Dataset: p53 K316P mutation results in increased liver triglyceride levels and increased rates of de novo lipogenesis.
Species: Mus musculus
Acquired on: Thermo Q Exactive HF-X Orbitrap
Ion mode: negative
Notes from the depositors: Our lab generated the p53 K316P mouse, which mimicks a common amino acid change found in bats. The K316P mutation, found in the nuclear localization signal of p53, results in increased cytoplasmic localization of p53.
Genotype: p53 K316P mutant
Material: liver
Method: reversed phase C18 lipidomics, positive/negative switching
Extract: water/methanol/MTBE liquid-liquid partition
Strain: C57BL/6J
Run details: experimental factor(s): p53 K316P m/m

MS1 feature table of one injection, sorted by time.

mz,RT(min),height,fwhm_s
710.9720,13.28,5.4e5,7
441.2533,13.28,4.1e5,15
1532.9300,13.30,4.8e5,12
677.9823,13.32,7.3e5,19
1527.9075,13.37,6.9e5,11
1519.9595,13.39,1.1e6,8
1511.9330,13.39,9.6e5,11
722.6678,13.39,6.6e5,4
1553.9106,13.39,6.1e5,23
1572.8986,13.39,4.2e5,9
1566.9628,13.39,3.1e5,7
764.5240,13.39,2.5e5,8
1605.9210,13.41,9.3e5,10
1409.9515,13.41,6.5e5,8
738.7000,13.41,5.1e5,7
1493.9439,13.41,4.4e5,8
1631.9350,13.41,3.5e5,7
706.6730,13.41,3.4e5,5
1411.9571,13.41,2.8e5,7
799.6712,13.41,2.5e5,7
1621.9015,13.41,2.1e5,5
1503.0061,13.43,1.1e6,9
1461.9827,13.43,9.3e5,7
1457.9492,13.43,8.3e5,5
231.9316,13.43,4.5e5,9
834.5301,13.43,4.3e5,9
826.5613,13.43,3.5e5,7
341.0035,13.43,1.7e5,7
1187.8515,13.46,4.9e5,7
341.1090,13.46,3.4e5,7
311.1689,13.50,1.1e6,49
711.4801,13.50,9.9e5,8
1515.9470,13.50,5.8e5,16
885.5514,13.50,5.0e5,27
297.1531,13.50,4.8e5,28
1371.9330,13.52,8.7e5,9
1608.9425,13.52,7.6e5,13
1533.9300,13.52,7.3e5,12
1799.1141,13.52,5.2e5,18
321.2108,13.52,3.6e5,20
